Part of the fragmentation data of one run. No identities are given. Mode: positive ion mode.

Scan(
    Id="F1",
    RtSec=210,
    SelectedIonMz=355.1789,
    ms2=[(355.1787,10000),(183.0957,175),(177.0681,194),(171.0952,212),(165.0671,238),(163.0892,165),(149.0712,298),(147.0912,217),(147.0551,216),(145.0753,285),(133.0745,180),(131.0572,185),(121.0722,172),(119.0562,294),(107.0543,239),(105.0402,289),(93.0374,285),(91.0220,264)]
)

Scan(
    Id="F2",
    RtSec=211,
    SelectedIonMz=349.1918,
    ms2=[(177.0688,8979),(171.0936,3933),(163.0521,6426),(161.0714,4468),(159.0926,3757),(157.0759,3313),(149.0715,5825),(147.0553,4082),(145.0751,6606),(143.0594,3584),(135.0537,5400),(133.0742,6543),(131.0583,5356),(121.0723,10000),(119.0564,7046),(107.0554,4929),(105.0388,6162),(93.0373,5918)]
)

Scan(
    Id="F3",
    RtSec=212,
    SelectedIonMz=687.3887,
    ms2=[(373.1909,248),(358.1984,1498),(357.1946,10000),(356.1822,1175),(355.1790,5464)]
)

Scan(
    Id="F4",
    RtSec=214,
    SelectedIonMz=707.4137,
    ms2=[(375.2054,758),(374.1935,623),(373.1900,2747),(372.1776,393),(371.1746,1340),(359.2051,543),(358.1991,2385),(357.1949,10000),(356.1833,359),(355.1791,980),(283.1538,221)]
)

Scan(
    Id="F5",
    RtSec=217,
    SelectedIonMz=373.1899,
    ms2=[(373.1896,10000),(371.1747,5264),(355.1810,1431),(339.1451,581),(299.1504,503),(207.0803,495),(187.0892,456),(177.1036,555),(169.0790,488),(161.0720,547),(161.0349,559),(145.0751,495),(133.0740,755),(131.0556,529),(119.0563,535),(117.0400,449),(105.0401,613),(93.0374,483)]
)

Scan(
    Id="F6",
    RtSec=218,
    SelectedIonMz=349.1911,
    ms2=[(177.0685,5879),(175.0896,6055),(171.0932,5874),(161.0724,6147),(159.0919,7695),(157.0763,8965),(151.0501,6470),(149.0704,5615),(147.0555,8574),(145.0758,10000),(143.0594,6685),(135.0536,8501),(133.0740,7393),(131.0591,6782),(119.0571,7935),(107.0552,6089),(105.0397,9141),(93.0374,5771)]
)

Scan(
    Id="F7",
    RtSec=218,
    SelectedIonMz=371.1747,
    ms2=[(371.1755,5913),(369.1947,10000),(355.1765,555),(353.1614,457),(311.1489,317),(257.0996,262),(231.1185,290),(171.0939,314),(159.0925,281),(157.0779,345),(149.0704,478),(145.0759,409),(135.0535,374),(133.0752,354),(131.0584,316),(121.0723,286),(119.0577,526),(105.0383,547)]
)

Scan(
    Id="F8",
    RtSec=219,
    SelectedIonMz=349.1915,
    ms2=[(177.0683,5713),(175.0902,6006),(161.0727,6401),(159.0937,6860),(157.0774,9199),(151.0514,5542),(149.0697,7368),(145.0752,8208),(143.0595,6890),(135.0538,7314),(133.0738,7114),(123.0522,5537),(121.0717,7026),(119.0571,10000),(107.0544,9336),(105.0385,8369),(95.0536,5415),(93.0368,6304)]
)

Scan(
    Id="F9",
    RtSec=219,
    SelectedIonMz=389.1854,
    ms2=[(389.1850,10000),(387.2052,5552),(387.1672,3958),(373.1871,1831),(371.1754,1074),(355.1823,2203),(343.1750,970),(299.1143,1074),(287.1135,1283),(191.0831,1052),(183.0966,1093),(177.0672,1138),(173.1100,1469),(149.0704,1242),(145.0734,1605),(135.0544,1047),(133.0750,1061),(107.0559,993)]
)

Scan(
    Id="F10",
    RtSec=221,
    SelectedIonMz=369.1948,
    ms2=[(369.1930,10000),(353.1654,1027),(339.1481,1362),(325.1292,1661),(188.0250,1304),(183.0932,1246),(175.0884,1489),(175.0529,1177),(161.1045,1027),(161.0714,1085),(159.0951,1898),(147.0909,1050),(147.0552,1021),(145.0747,2002),(133.0749,1921),(131.0599,1621),(119.0559,1818),(107.0547,1310)]
)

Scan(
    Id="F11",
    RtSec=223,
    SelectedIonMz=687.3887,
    ms2=[(359.2074,309),(358.1980,1190),(357.1944,7788),(356.1823,2166),(355.1789,10000),(354.1666,365),(353.1632,1676),(340.1901,311),(339.1830,368),(325.1666,387),(312.1553,239),(311.1506,1542)]
)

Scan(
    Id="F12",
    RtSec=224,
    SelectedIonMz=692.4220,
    ms2=[(373.1903,444),(361.2264,225),(359.2079,995),(358.1981,2494),(357.1947,10000),(356.1819,646),(355.1786,1921),(341.1971,253),(340.1907,409),(339.1832,506),(325.1672,440),(312.1544,331),(311.1507,1786),(160.0626,232)]
)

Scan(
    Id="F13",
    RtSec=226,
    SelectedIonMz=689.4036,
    ms2=[(373.1901,1123),(371.1749,977),(360.2123,402),(359.2111,2201),(358.1976,1779),(357.1945,9697),(356.1817,2217),(355.1790,10000),(354.1653,328),(353.1636,923),(343.2136,768),(343.1796,271),(342.2023,716),(341.1988,2360),(339.1828,544),(325.1318,302),(313.1664,262),(311.1519,516)]
)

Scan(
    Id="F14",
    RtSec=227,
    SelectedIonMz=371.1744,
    ms2=[(371.1746,1622),(369.1937,242),(369.1602,408),(355.1795,492),(353.1625,379),(340.1493,452),(339.1472,2874),(327.1388,271),(326.1342,1333),(325.1305,10000),(313.1312,282),(311.1490,861),(255.0850,224),(227.0861,409),(203.1230,273),(188.0231,664)]
)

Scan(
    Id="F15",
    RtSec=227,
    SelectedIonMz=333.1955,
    ms2=[(227.1260,6387),(177.0702,10000),(175.0895,5254),(173.0743,5254),(171.0936,6104),(161.0714,5796),(159.0933,5762),(157.0773,8291),(147.0551,5425),(145.0756,9585),(143.0591,6616),(133.0736,8311),(131.0584,7275),(121.0732,5801),(119.0563,8052),(107.0550,6909),(105.0389,7510),(93.0369,5259)]
)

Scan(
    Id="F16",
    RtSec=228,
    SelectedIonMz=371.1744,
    ms2=[(371.1741,1224),(353.1631,476),(340.1496,491),(339.1472,2712),(327.1371,217),(326.1331,1726),(325.1304,10000),(313.1301,275),(311.1493,1053),(255.0837,237),(227.0884,456),(203.1236,286),(188.0238,893)]
)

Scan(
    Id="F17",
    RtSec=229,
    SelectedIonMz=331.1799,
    ms2=[(255.1225,5508),(227.1251,6167),(213.1089,5498),(209.1144,6553),(199.0913,5991),(177.0691,9072),(173.0739,6821),(171.0936,6230),(161.0715,6777),(157.0773,8042),(145.0756,10000),(143.0586,5962),(135.0540,5981),(133.0741,6587),(131.0590,6216),(119.0563,6528),(107.0550,5332),(105.0388,8062)]
)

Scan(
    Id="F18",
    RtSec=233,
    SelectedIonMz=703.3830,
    ms2=[(387.2057,629),(374.1936,537),(373.1898,3027),(372.1777,2212),(371.1746,10000),(369.1597,450),(357.1929,1290),(356.1819,1663),(355.1790,8125),(354.1687,1549),(353.1634,3066),(339.1470,1082),(326.1341,1078),(325.1305,5078),(312.1534,394),(311.1503,1735),(202.0406,385),(188.0234,618)]
)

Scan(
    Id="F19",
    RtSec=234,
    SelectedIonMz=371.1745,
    ms2=[(371.1752,1418),(369.1969,401),(355.1782,1205),(353.1615,721),(340.1507,782),(339.1472,4458),(326.1343,1183),(325.1303,10000),(311.1510,1790),(303.1452,587),(297.1347,365),(257.0633,1619),(246.1078,1019),(245.0613,579),(202.0404,717),(188.0234,1083),(177.0694,470),(119.0568,375)]
)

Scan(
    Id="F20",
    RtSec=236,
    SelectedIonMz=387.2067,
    ms2=[(387.2068,10000),(385.1942,230),(327.1823,326),(286.1736,1168),(285.1693,7754),(124.9931,2120)]
)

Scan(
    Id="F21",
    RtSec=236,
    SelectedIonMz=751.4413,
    ms2=[(389.2148,394),(388.2104,2683),(387.2071,10000),(385.1902,256),(373.1908,234),(286.1739,262),(285.1702,1538),(124.9928,229)]
)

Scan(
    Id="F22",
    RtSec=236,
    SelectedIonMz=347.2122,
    ms2=[(183.0955,5190),(171.0961,4504),(161.0735,5591),(159.0937,9307),(159.0572,4888),(157.0774,6680),(149.0716,4727),(147.0921,4873),(147.0560,4958),(145.0756,9551),(143.0601,5391),(135.0533,4426),(133.0739,6172),(131.0575,7188),(121.0732,5171),(119.0568,10000),(105.0387,5449),(93.0373,4514)]
)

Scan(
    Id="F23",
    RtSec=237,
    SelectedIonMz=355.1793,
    ms2=[(355.1790,10000),(353.1627,1490),(339.1784,348),(327.1799,266),(197.1115,287),(185.0717,248),(161.0724,475),(159.0541,262),(149.0728,273),(147.0928,469),(145.0745,359),(143.0611,312),(121.0720,272),(119.0570,502),(107.0541,383),(105.0389,408),(93.0380,406),(81.0361,391)]
)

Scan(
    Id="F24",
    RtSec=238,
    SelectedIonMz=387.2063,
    ms2=[(387.2063,10000),(385.1904,2008),(371.1761,434),(355.1793,892),(341.1645,486),(339.1764,414),(315.1458,402),(287.1112,1155),(286.1738,1009),(285.1696,6558),(203.0484,555),(185.1122,593),(157.0750,448),(147.0904,343),(133.0728,567),(124.9932,1871),(119.0569,628),(105.0390,416)]
)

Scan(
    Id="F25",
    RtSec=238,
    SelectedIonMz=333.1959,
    ms2=[(177.0696,10000),(171.0940,8623),(169.0777,6162),(165.0683,5732),(161.0723,5713),(159.0928,9946),(157.0771,8105),(149.0707,6284),(147.0910,6523),(145.0756,8535),(143.0599,6309),(133.0744,8286),(131.0586,7847),(121.0732,7520),(119.0565,9707),(107.0546,8428),(105.0387,8516),(93.0374,6094)]
)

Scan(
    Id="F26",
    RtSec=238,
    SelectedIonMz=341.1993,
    ms2=[(341.1985,8345),(339.1832,10000),(173.1087,364),(169.0784,535),(161.0728,875),(159.0920,357),(159.0652,336),(157.0771,657),(147.0929,330),(145.0773,440),(143.0580,395),(135.0540,366),(133.0744,355),(131.0596,438),(121.0366,362),(109.0353,461),(95.0551,359),(93.0359,393)]
)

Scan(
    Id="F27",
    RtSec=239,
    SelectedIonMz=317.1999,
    ms2=[(175.0903,4990),(161.0718,6011),(159.0931,5947),(157.0772,5645),(149.0715,6055),(145.0752,6362),(143.0592,6411),(135.0538,10000),(133.0745,8047),(131.0576,6489),(121.0726,5078),(119.0568,8457),(109.0713,4915),(109.0346,4568),(107.0547,7578),(105.0391,8774),(93.0367,5547),(81.0353,3940)]
)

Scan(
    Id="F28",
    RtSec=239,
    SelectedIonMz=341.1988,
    ms2=[(341.1992,10000),(339.1826,5830),(240.2522,513),(195.0955,399),(175.0920,446),(173.1097,338),(161.0715,485),(159.0958,386),(157.0773,528),(155.0630,423),(147.0907,442),(135.0544,425),(133.0737,705),(119.0576,690),(105.0402,511),(100.0440,412),(93.0361,390),(91.0214,360)]
)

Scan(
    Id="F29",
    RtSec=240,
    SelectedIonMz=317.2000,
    ms2=[(175.0893,5171),(171.0944,4373),(161.0728,6250),(159.0927,6978),(157.0771,7778),(149.0709,5513),(147.0554,4429),(145.0754,7422),(143.0597,5581),(135.0537,6948),(133.0745,7930),(131.0582,5762),(121.0733,5425),(119.0566,10000),(109.0712,4412),(107.0548,7808),(105.0392,8193),(93.0372,5352)]
)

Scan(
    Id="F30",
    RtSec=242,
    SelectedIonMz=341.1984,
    ms2=[(341.1987,10000),(339.1846,2866),(281.1740,466),(173.1085,626),(171.0936,671),(159.0964,476),(157.0788,756),(155.0640,421),(147.0924,436),(145.0323,444),(143.0575,554),(133.0740,572),(131.0573,875),(130.0497,428),(121.0713,450),(119.0581,641),(105.0393,641),(91.0217,503)]
)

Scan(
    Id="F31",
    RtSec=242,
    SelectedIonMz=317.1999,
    ms2=[(183.0956,4500),(173.1107,4490),(171.0934,6177),(161.0729,6626),(159.0929,8882),(157.0770,5933),(149.0715,7544),(147.0925,5259),(145.0751,9844),(143.0606,5493),(135.0542,5415),(133.0738,10000),(131.0580,6128),(121.0733,7866),(119.0569,9595),(107.0552,7632),(105.0395,8491),(93.0372,5679)]
)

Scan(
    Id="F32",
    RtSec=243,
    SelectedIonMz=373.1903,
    ms2=[(373.1901,10000),(371.2109,324),(371.1730,685),(355.1829,236),(311.1531,244),(223.1313,283),(213.1075,249),(209.1121,238),(195.0946,243),(173.1093,237),(171.0941,266),(169.0794,273),(161.0715,390),(147.0555,246),(145.0773,248),(133.0740,285),(119.0572,356),(105.0383,277)]
)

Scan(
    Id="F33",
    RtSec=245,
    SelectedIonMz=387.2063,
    ms2=[(387.2063,10000),(385.1904,394),(327.1831,277),(299.1128,323),(286.1731,1301),(285.1697,8452),(124.9930,2324)]
)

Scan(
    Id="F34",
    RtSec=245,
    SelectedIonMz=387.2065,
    ms2=[(387.2068,10000),(385.1911,292),(327.1835,325),(299.1133,214),(286.1731,1437),(285.1691,8828),(124.9929,2435)]
)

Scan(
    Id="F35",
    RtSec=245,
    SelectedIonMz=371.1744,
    ms2=[(371.1749,2029),(369.1983,782),(354.1728,699),(353.1635,629),(340.1493,1510),(339.1468,10000),(312.1527,575),(311.1496,3862),(285.1665,518),(259.0766,603),(258.0686,554),(257.0632,3730),(245.0635,2903),(203.0465,533),(202.0401,3027),(188.0235,3374),(187.0164,568),(159.0177,758)]
)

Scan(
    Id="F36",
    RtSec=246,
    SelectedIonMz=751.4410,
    ms2=[(403.2021,525),(401.2199,262),(401.1868,480),(389.2124,420),(388.2101,2407),(387.2065,10000),(385.1907,272),(371.1748,446),(286.1723,342),(285.1698,1846),(124.9926,226)]
)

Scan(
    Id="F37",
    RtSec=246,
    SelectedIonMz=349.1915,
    ms2=[(297.1727,6021),(255.1592,9863),(237.1469,5371),(213.1092,5410),(209.1141,4775),(197.1127,8940),(195.0968,10000),(185.1119,5674),(177.0692,7627),(157.0771,5581),(149.0710,5562),(145.0758,6396),(133.0739,4602),(131.0580,4543),(121.0726,6719),(119.0571,4717),(107.0548,5625),(105.0388,5122)]
)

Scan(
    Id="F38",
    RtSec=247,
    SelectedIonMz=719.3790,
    ms2=[(388.2101,2236),(387.2063,10000),(375.2053,697),(373.1895,1533),(372.1781,1813),(371.1745,6938),(369.1949,1827),(369.1595,1713),(357.1944,2798),(355.1786,2527),(354.1700,2688),(353.1636,1532),(339.1471,1475),(311.1514,2251),(285.1695,1212),(257.0632,832),(202.0407,1083),(188.0231,1212)]
)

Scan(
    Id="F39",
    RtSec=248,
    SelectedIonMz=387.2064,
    ms2=[(387.2063,10000),(385.2360,112),(385.1917,454),(327.1820,169),(286.1740,690),(285.1696,4519),(273.1318,121),(171.0916,115),(157.0797,94),(124.9931,1506)]
)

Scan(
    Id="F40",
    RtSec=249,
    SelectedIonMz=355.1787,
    ms2=[(355.1787,10000),(353.1603,262),(346.1667,245),(345.1665,352),(337.1657,532),(328.1549,254),(327.1526,242),(297.1349,525),(183.0939,224),(177.0696,367),(171.0952,226),(159.0939,288),(147.0570,233),(145.0779,278),(131.0574,334),(119.0554,257),(105.0392,362),(95.0534,229)]
)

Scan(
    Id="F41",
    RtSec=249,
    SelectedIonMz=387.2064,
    ms2=[(387.2066,10000),(385.1907,1613),(357.1965,329),(355.1783,105),(339.1823,119),(328.1875,96),(327.1824,325),(287.1512,202),(286.1726,950),(285.1688,4290),(273.1285,119),(175.0913,143),(161.1073,110),(133.0746,133),(125.9927,113),(124.9929,1281),(119.0570,236),(95.0529,132)]
)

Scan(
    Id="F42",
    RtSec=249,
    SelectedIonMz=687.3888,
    ms2=[(387.2061,205),(371.2112,376),(371.1746,428),(369.1586,257),(359.2095,486),(358.1975,338),(357.1935,2424),(356.1826,2228),(355.1789,10000),(353.1643,556),(343.2155,332),(341.1976,920),(340.1894,506),(339.1830,760)]
)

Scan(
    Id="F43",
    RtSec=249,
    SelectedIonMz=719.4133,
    ms2=[(389.1939,484),(388.2099,2153),(387.2065,10000),(386.1949,799),(385.1906,2834),(375.2072,360),(373.1894,941),(371.2105,890),(371.1739,1270),(369.1943,430),(369.1595,538),(359.2099,515),(358.1987,426),(357.1943,1715),(356.1825,448),(355.1792,1823),(353.1620,488),(285.1700,1147)]
)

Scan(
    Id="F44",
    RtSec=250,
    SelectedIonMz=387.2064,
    ms2=[(387.2064,10000),(385.1914,1184),(357.1977,276),(355.1785,240),(345.1617,125),(327.1833,161),(287.1776,156),(286.1735,687),(285.1690,5332),(185.1119,128),(175.0902,148),(157.0754,133),(133.0738,122),(124.9927,1886),(105.0400,118),(95.0543,164)]
)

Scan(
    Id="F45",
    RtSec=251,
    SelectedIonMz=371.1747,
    ms2=[(371.1729,9707),(369.1911,6262),(369.1617,3481),(353.1616,2350),(339.1499,2990),(337.1300,2670),(300.2224,3960),(189.0714,2793),(189.0260,2695),(188.0225,4600),(177.1300,10000),(175.0511,2387),(174.1070,3469),(163.0887,2350),(143.0620,2657),(131.0579,3678),(119.0566,3199),(79.0195,2325)]
)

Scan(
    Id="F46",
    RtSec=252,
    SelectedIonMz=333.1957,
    ms2=[(183.0955,5269),(177.0692,8335),(169.0789,4866),(161.0721,6885),(159.0929,8481),(157.0773,7041),(149.0713,7163),(145.0750,7651),(143.0596,7700),(135.0540,8169),(133.0740,7598),(131.0585,6885),(121.0732,6729),(119.0566,9980),(107.0549,10000),(105.0385,9712),(95.0531,4995),(93.0367,7295)]
)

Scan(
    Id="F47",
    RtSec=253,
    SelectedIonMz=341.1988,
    ms2=[(341.1984,10000),(339.1819,3875),(313.2030,2083),(283.1904,1066),(225.1455,1127),(199.1281,767),(183.0975,947),(175.0894,803),(161.0729,1656),(159.0928,1993),(157.0774,760),(149.0728,1216),(143.0583,754),(133.0741,1704),(119.0574,880),(107.0541,831),(105.0398,972),(93.0374,780)]
)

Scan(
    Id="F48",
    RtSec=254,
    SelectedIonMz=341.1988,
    ms2=[(341.1991,10000),(339.1827,2893),(175.0889,730),(173.0726,928),(161.0715,803),(159.0929,627),(157.0773,903),(149.0696,1055),(135.0534,670),(133.0741,461),(131.0564,485),(121.0729,681),(119.0549,1104),(109.0337,672),(107.0532,630),(105.0393,503),(95.0528,487),(93.0348,516)]
)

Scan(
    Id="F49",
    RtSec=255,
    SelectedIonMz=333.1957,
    ms2=[(177.0691,5718),(171.0947,5371),(169.0789,5396),(161.0725,6025),(159.0930,8350),(157.0775,7456),(149.0707,8066),(145.0755,9761),(143.0599,6167),(135.0536,6030),(133.0743,8145),(131.0578,7358),(121.0723,5742),(119.0560,10000),(109.0352,6011),(107.0548,9307),(105.0388,9893),(93.0376,7012)]
)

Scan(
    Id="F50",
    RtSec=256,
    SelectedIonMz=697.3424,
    ms2=[(697.3428,10000),(695.3287,338),(536.2889,322),(535.2845,1144),(385.1903,381),(369.1950,507),(361.2249,209),(360.2122,172),(359.2047,239),(358.1967,223),(357.6512,239),(357.1954,464),(357.1474,393),(345.2346,159),(343.2140,157),(341.1993,308),(339.1813,170),(276.1176,209)]
)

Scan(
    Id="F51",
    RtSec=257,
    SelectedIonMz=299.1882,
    ms2=[(183.0954,1868),(175.0895,2294),(173.1108,1930),(169.0781,1494),(161.0728,1500),(159.0928,2952),(157.0772,2905),(149.0702,1591),(147.0914,4060),(145.0753,4070),(143.0597,1880),(133.0739,10000),(131.0586,2949),(121.0722,2181),(119.0569,2861),(107.0546,3572),(105.0392,5449),(93.0372,1526)]
)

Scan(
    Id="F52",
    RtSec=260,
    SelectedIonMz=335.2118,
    ms2=[(175.0890,4028),(163.0884,10000),(161.0725,3342),(159.0930,3137),(157.0773,2710),(149.0712,9136),(147.0919,2861),(147.0552,2920),(145.0752,4333),(143.0595,2957),(135.0537,5981),(133.0737,3342),(131.0584,3689),(121.0729,3323),(119.0568,4500),(107.0553,3813),(105.0390,4272),(93.0372,3184)]
)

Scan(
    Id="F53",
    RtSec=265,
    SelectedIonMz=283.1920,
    ms2=[(283.1932,1248),(225.1464,815),(195.0971,853),(185.1117,942),(175.0903,850),(161.1088,979),(161.0721,4219),(160.0605,1027),(159.0930,1198),(159.0566,10000),(157.0770,1613),(149.0709,795),(145.0761,1715),(143.0591,986),(133.0746,1655),(131.0575,1190),(119.0570,1383),(105.0390,1328)]
)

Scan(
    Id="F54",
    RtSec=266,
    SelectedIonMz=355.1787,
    ms2=[(355.1787,10000),(353.1646,330),(329.1729,118),(325.1626,106),(255.1194,210),(231.0817,161),(175.0891,116),(171.0956,108),(165.0690,105),(161.0715,111),(159.0937,137),(157.0772,118),(147.0558,124),(134.0453,114),(133.0735,108),(121.0734,154),(119.0567,132),(95.0187,103)]
)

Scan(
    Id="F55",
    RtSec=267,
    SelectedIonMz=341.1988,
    ms2=[(341.1989,10000),(339.1823,1936),(283.1928,76),(175.0885,105),(173.1091,96),(161.0726,160),(159.0924,110),(157.0785,98),(149.0700,120),(145.0766,86),(143.0592,83),(133.0736,163),(131.0593,86),(123.0521,83),(121.0714,130),(119.0573,91),(107.0545,85),(105.0393,86)]
)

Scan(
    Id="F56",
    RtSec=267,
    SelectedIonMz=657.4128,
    ms2=[(345.2303,341),(343.2092,367),(342.2024,2010),(341.1989,10000),(340.1867,864),(339.1833,4028)]
)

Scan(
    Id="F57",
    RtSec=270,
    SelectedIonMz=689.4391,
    ms2=[(373.2182,410),(373.1919,374),(372.2141,2316),(371.2111,10000),(370.1993,271),(369.1945,475),(357.1938,350),(355.1778,265),(343.2129,290),(342.2022,634),(341.1991,2771),(339.1823,704)]
)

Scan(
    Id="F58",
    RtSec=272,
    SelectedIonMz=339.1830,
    ms2=[(339.1831,10000),(329.1711,285),(227.0420,211),(183.0929,348),(173.1114,214),(161.0714,249),(149.0707,297),(147.0914,394),(135.0529,222),(133.0747,326),(131.0577,258),(129.0418,226),(121.0736,255),(119.0574,372),(107.0538,354),(105.0387,414),(95.0529,209),(93.0379,341)]
)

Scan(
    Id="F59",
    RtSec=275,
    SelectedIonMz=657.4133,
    ms2=[(357.1931,391),(344.2173,312),(343.2138,1902),(342.2024,2114),(341.1988,10000),(340.1863,1321),(339.1835,6094),(337.1670,257)]
)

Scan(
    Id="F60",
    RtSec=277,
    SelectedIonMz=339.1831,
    ms2=[(339.1829,10000),(337.1670,446),(189.1055,386),(185.1095,337),(161.0736,440),(159.0920,433),(157.0755,325),(151.0842,320),(149.0720,323),(137.0337,304),(135.0876,357),(131.0591,505),(123.0523,363),(109.0343,448),(107.0543,648),(105.0383,648),(81.0344,331),(79.0205,327)]
)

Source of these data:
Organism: Sarcophyton trocheliophorum
Instrument: maXis
Preparation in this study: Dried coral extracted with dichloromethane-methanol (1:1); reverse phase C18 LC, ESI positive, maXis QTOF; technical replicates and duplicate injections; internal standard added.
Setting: West Channel
Material: soft coral crude extract
Extract: dichloromethane-methanol (1:1)
Latitude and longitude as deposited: 7.54 N, 134.47 E
Method: C18 reverse phase, ESI positive, maXis
Data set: Sarcophyton coral samples from Palau
Tags: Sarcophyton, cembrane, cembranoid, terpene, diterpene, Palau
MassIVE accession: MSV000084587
